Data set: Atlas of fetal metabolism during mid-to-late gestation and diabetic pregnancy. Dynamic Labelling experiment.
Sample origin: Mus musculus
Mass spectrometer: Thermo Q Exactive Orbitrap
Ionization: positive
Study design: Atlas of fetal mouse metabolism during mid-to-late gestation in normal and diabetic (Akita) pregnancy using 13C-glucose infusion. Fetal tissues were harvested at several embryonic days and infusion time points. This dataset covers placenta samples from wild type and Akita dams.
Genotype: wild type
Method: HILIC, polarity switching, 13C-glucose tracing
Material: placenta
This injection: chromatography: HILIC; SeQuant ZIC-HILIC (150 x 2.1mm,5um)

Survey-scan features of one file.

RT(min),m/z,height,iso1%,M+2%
11.74,144.1378,1.1e4,-,-
11.74,233.1485,6.9e3,-,-
11.74,118.0684,4.0e3,-,-
11.74,204.9123,2.8e3,-,-
11.74,96.0445,2.6e3,-,-
11.74,153.0654,2.6e3,-,-
11.80,189.1505,1.7e4,-,-
11.80,190.1564,1.6e4,-,-
11.80,220.9244,1.6e4,-,-
11.80,266.9134,9.3e3,-,-
11.80,380.8727,6.8e3,-,-
11.80,357.9877,5.0e3,-,-
11.80,422.8645,4.8e3,-,-
11.80,318.8986,3.7e3,-,-
11.80,208.9382,3.4e3,-,-
11.80,72.0448,3.3e3,-,-
11.80,124.0966,2.7e3,-,-
11.80,247.9636,2.4e3,-,-
11.80,197.1166,2.4e3,-,-
11.85,242.8775,4.4e3,-,-
11.85,124.0867,3.5e3,-,-
11.85,120.0554,2.8e3,-,-
11.85,126.0659,2.6e3,-,-
11.91,168.9455,3.0e4,-,-
11.91,266.8958,8.8e3,-,-
11.91,344.8907,6.2e3,-,-
11.91,278.9019,4.8e3,-,-
11.91,224.8803,4.3e3,-,-
11.91,396.9141,4.0e3,-,-
11.91,130.9574,3.2e3,-,-
11.91,354.2085,2.7e3,-,-
11.91,165.0905,2.5e3,-,-
11.97,144.9270,7.0e4,-,-
11.97,274.9091,3.2e4,-,-
11.97,88.1123,2.2e4,-,-
11.97,250.8908,1.2e4,-,-
11.97,184.8883,7.7e3,-,-
11.97,184.9193,5.8e3,-,-
11.97,126.0543,3.7e3,-,-
11.97,203.0519,3.3e3,-,-
11.97,376.0159,2.7e3,-,-
11.97,199.0956,2.2e3,-,-
12.03,340.8806,1.5e4,-,-
12.03,202.0678,4.8e3,-,-
12.08,290.8829,7.9e3,-,-
12.08,202.9330,6.1e3,-,-
12.08,404.8569,4.4e3,-,-
12.08,213.1225,4.4e3,-,-
12.08,446.8424,3.9e3,-,-
12.08,240.9174,3.7e3,-,-
12.08,243.9355,3.4e3,-,-
12.08,246.1802,3.2e3,-,-
12.08,232.1645,3.0e3,-,-
12.08,250.9989,2.6e3,-,-
12.13,234.9168,5.4e4,-,-
12.13,487.2111,4.0e4,19,-
12.13,509.1931,1.1e4,-,-
12.13,391.1047,6.1e3,-,-
12.13,146.9251,5.5e3,-,-
12.13,163.1072,5.0e3,-,-
12.13,356.8542,4.7e3,-,-
12.13,256.0578,4.5e3,-,-
12.13,322.9087,4.4e3,-,-
12.13,112.1178,4.0e3,-,-
12.13,531.1741,3.5e3,-,-
12.13,400.8548,2.7e3,-,-
12.13,388.8531,2.6e3,-,-
12.13,187.0959,2.4e3,-,-
12.13,113.0960,2.4e3,-,-
12.13,244.1322,2.1e3,-,-
12.19,347.1409,3.7e4,13,-
12.19,369.1227,1.1e4,-,-
12.19,110.1045,2.5e3,-,-
12.25,372.2146,3.6e4,15,-
12.25,183.1098,3.5e4,-,-
12.25,161.1351,1.2e4,-,-
12.25,382.8750,5.4e3,-,-
12.25,317.9956,4.5e3,-,-
12.25,326.8797,3.6e3,-,-
12.25,133.0856,3.1e3,-,-
12.25,351.0473,3.0e3,-,-
12.25,99.0442,2.9e3,-,-
12.25,205.1178,2.8e3,-,-
12.31,205.0917,2.7e4,-,-
12.31,98.0966,1.8e4,-,-
12.31,116.1069,1.3e4,-,-
12.31,245.0837,9.4e3,-,-
12.31,162.1251,8.8e3,-,-
12.31,143.1175,8.1e3,-,-
12.31,438.8395,5.0e3,-,-
12.31,300.8835,3.7e3,-,-
12.31,362.8961,3.6e3,-,-
12.31,360.8624,3.6e3,-,-
12.31,303.9019,2.6e3,-,-
12.31,230.9156,2.5e3,-,-
12.36,375.9355,3.5e3,-,-
12.36,78.9560,2.9e3,-,-
12.42,112.1088,8.5e3,-,-
12.42,140.9586,5.1e3,-,-
12.42,76.0761,3.4e3,-,-
